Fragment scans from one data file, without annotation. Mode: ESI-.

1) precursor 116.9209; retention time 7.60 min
116.9209; 1000 / 113.9263; 493

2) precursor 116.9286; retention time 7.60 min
116.9286; 1000 / 114.9341; 55

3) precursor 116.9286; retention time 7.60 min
116.9287; 1000 / 99.9258; 25 / 73.0295; 7

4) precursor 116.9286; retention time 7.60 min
116.9287; 1000 / 73.0295; 70 / 99.9258; 29 / 89.0243; 28

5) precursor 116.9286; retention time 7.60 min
116.9287; 1000 / 73.0295; 88 / 89.0245; 31 / 99.9258; 31

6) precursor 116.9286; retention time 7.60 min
116.9288; 1000 / 73.0295; 120

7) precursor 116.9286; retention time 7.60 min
116.9287; 1000 / 73.0295; 132 / 89.0244; 43

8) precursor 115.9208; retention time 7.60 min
115.9208; 1000 / 99.9259; 64 / 72.0171; 23

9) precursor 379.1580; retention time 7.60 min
116.9286; 1000 / 379.1580; 836 / 99.9258; 678 / 115.9208; 336 / 202.0788; 117 / 100.9337; 62

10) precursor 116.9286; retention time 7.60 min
116.9289; 1000 / 99.9259; 215 / 73.0296; 129

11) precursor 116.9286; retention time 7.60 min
116.9287; 1000 / 99.9258; 226 / 73.0295; 200

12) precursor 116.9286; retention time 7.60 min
116.9287; 1000 / 73.0295; 281 / 99.9258; 211

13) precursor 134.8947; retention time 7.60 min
134.8948; 1000 / 99.9258; 46

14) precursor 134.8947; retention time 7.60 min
134.8948; 1000 / 99.9258; 43

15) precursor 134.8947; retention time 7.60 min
134.8949; 1000 / 99.9258; 40

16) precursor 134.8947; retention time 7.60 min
134.8948; 1000 / 99.9258; 43

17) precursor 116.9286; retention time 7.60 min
116.9289; 1000 / 99.9259; 223 / 73.0295; 165

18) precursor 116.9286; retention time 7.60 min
116.9287; 1000 / 99.9258; 240 / 73.0295; 238

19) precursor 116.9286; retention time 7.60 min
116.9287; 1000 / 73.0295; 303 / 99.9258; 207

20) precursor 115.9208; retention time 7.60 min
115.9208; 1000 / 113.9263; 54

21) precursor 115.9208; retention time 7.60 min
115.9209; 1000 / 99.9259; 40

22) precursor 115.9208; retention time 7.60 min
115.9209; 1000

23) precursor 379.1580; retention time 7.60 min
379.1583; 1000 / 116.9286; 212 / 99.9259; 177 / 115.9208; 77 / 202.0788; 29 / 100.9337; 17 / 375.1280; 13 / 335.1673; 10

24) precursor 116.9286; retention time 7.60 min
116.9287; 1000 / 73.0294; 34 / 99.9257; 28

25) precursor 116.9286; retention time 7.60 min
116.9287; 1000 / 73.0295; 114 / 89.0243; 44 / 71.0138; 40

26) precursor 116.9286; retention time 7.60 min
116.9287; 1000 / 73.0295; 144 / 89.0244; 65 / 71.0138; 50

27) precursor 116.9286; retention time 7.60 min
116.9288; 1000 / 73.0296; 216 / 89.0245; 93 / 71.0139; 84

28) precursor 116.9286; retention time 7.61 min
116.9287; 1000 / 73.0295; 89 / 99.9258; 33 / 89.0244; 32

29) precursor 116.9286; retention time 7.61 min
116.9288; 1000 / 73.0295; 119 / 89.0244; 46

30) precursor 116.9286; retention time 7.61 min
116.9288; 1000 / 73.0296; 163 / 89.0244; 59

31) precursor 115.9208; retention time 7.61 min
115.9208; 1000 / 99.9258; 29 / 71.0139; 17

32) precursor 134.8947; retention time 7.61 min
134.8949; 1000 / 134.8670; 74 / 135.0424; 16

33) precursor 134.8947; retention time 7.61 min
134.8950; 1000 / 134.8671; 71 / 135.0427; 17

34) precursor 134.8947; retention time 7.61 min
134.8949; 1000 / 134.8667; 92 / 135.0426; 22

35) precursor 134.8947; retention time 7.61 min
134.8949; 1000 / 134.8665; 118 / 135.0425; 27

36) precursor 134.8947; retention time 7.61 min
134.8950; 1000 / 134.8667; 109 / 135.0424; 28

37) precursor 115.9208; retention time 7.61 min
115.9209; 1000 / 99.9259; 261

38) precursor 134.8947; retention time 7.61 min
134.8949; 1000 / 134.8658; 67 / 135.0426; 9 / 134.9221; 8

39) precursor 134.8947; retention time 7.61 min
134.8948; 1000 / 134.8664; 120 / 135.0423; 31

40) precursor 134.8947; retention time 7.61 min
134.8949; 1000 / 134.8666; 102 / 135.0425; 38

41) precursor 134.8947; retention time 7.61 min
134.8948; 1000 / 134.8660; 212 / 135.0424; 65

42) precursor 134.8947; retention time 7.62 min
134.8949; 1000 / 134.8678; 35 / 134.9221; 6 / 134.9157; 6

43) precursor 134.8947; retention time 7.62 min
134.8949; 1000 / 134.8669; 78 / 135.0426; 18

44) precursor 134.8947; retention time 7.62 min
134.8949; 1000 / 134.8665; 124 / 135.0425; 37

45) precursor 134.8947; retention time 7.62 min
134.8949; 1000 / 134.8663; 147 / 135.0424; 41

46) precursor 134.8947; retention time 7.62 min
134.8949; 1000 / 134.8661; 183 / 135.0425; 54

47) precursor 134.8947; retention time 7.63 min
134.8949; 1000 / 134.8681; 28 / 134.9158; 7 / 134.9220; 6 / 134.9391; 6

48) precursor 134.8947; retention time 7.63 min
134.8949; 1000 / 134.8681; 29 / 134.9159; 6 / 134.9219; 6 / 134.9389; 5

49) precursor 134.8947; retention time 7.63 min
134.8948; 1000 / 134.8675; 45 / 135.0423; 11 / 134.9218; 6

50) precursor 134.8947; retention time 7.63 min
134.8950; 1000 / 134.8660; 46 / 135.0426; 15

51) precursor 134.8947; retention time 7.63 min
134.8949; 1000 / 134.8659; 55 / 135.0425; 15

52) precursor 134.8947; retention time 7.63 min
134.8949; 1000 / 134.8669; 82 / 135.0424; 14

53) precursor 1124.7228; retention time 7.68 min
1124.7227; 1000

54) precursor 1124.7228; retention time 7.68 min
919.5284; 1000 / 178.0147; 199 / 1124.7225; 138 / 920.5312; 121 / 889.5165; 75 / 192.0303; 68 / 206.0458; 67 / 205.0382; 26 / 177.0070; 21

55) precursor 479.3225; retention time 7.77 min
479.3225; 1000

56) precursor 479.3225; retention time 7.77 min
299.2594; 1000 / 253.2536; 100 / 202.0788; 60 / 300.2623; 48

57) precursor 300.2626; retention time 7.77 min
299.2592; 1000 / 300.2626; 225

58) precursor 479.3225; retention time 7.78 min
299.2591; 1000 / 253.2534; 104 / 202.0788; 50 / 300.2623; 44

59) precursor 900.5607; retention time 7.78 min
900.5610; 1000

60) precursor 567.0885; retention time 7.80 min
567.0885; 1000

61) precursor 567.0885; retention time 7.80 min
299.0264; 1000 / 202.0788; 113 / 282.9950; 85 / 225.0075; 79 / 300.0277; 39 / 165.0408; 39 / 301.0058; 22

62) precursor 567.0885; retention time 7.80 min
299.0265; 1000 / 202.0788; 200 / 165.0409; 183 / 282.9950; 177

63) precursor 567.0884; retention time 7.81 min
299.0266; 1000 / 202.0788; 141 / 282.9954; 107 / 225.0080; 79

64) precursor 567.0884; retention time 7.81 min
299.0268; 1000

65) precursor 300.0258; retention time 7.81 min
299.0264; 1000 / 300.0257; 202

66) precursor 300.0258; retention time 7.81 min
300.0270; 1000 / 253.2536; 250 / 283.9956; 189 / 254.2573; 92 / 202.0788; 79

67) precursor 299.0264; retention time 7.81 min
253.2538; 1000 / 202.0788; 356 / 299.0269; 330 / 282.9958; 96 / 203.0829; 55 / 281.2490; 27

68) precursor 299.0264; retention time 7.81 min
299.0265; 1000 / 282.9951; 281 / 202.0788; 46 / 150.9890; 45 / 266.9635; 43

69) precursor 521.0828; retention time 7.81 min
521.0829; 1000

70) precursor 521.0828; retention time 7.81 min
299.0265; 1000 / 282.9951; 175 / 225.0075; 93 / 300.0268; 61

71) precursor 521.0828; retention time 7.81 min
299.0263; 1000 / 282.9948; 151 / 225.0075; 93 / 202.0788; 78 / 300.0263; 63

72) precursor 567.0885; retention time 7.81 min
299.0264; 1000 / 282.9949; 195 / 165.0408; 184

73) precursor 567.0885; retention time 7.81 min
299.0264; 1000 / 202.0788; 252

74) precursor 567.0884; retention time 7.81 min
299.0265; 1000 / 282.9951; 458

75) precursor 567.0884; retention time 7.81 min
299.0264; 1000 / 202.0788; 88 / 282.9950; 85 / 225.0076; 81 / 300.0266; 45 / 165.0407; 39

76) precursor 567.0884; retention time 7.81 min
299.0266; 1000 / 282.9953; 235

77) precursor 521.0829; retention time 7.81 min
299.0263; 1000 / 282.9949; 148 / 225.0075; 92

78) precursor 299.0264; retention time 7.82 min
299.0263; 1000 / 282.9949; 244 / 253.2534; 141 / 202.0788; 81

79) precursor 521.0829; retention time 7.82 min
299.0264; 1000 / 282.9951; 162 / 225.0076; 91 / 202.0788; 66

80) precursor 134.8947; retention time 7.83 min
134.8949; 1000 / 134.8682; 24 / 134.9219; 7 / 134.9158; 6

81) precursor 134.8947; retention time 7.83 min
134.8948; 1000 / 134.8677; 40 / 135.0427; 7 / 134.9221; 7 / 134.9391; 6 / 134.9157; 5

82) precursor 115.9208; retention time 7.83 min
115.9209; 1000 / 99.9258; 35 / 72.0172; 15

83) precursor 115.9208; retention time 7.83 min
115.9208; 1000 / 99.9258; 34

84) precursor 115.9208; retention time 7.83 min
115.9209; 1000 / 99.9258; 39

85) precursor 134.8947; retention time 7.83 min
134.8950; 1000 / 134.8660; 65 / 135.0430; 10

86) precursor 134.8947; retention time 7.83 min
134.8949; 1000 / 134.8664; 131 / 135.0426; 44

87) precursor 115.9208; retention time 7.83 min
115.9209; 1000 / 99.9258; 43

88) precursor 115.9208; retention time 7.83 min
115.9208; 1000 / 99.9258; 42

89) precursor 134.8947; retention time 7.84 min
134.8947; 1000 / 134.8667; 79 / 135.0424; 24

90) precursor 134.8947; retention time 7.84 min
134.8949; 1000 / 134.8667; 98 / 135.0425; 40

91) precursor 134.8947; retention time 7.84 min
134.8948; 1000 / 99.9258; 44

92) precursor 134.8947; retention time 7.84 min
134.8947; 1000 / 99.9257; 45

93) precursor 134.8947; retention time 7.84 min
134.8948; 1000 / 99.9257; 42

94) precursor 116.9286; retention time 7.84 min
116.9286; 1000 / 113.9263; 101 / 114.9342; 48

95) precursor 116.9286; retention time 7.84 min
116.9288; 1000 / 73.0295; 42 / 99.9257; 28

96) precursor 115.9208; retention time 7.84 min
115.9209; 1000 / 99.9258; 43

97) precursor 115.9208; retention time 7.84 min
115.9208; 1000

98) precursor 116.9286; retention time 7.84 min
116.9290; 1000 / 73.0295; 34 / 99.9258; 27

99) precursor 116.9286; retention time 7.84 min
116.9288; 1000 / 73.0295; 63 / 99.9257; 31 / 89.0244; 23

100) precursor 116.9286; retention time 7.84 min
116.9289; 1000 / 73.0295; 81 / 89.0245; 36 / 99.9258; 31
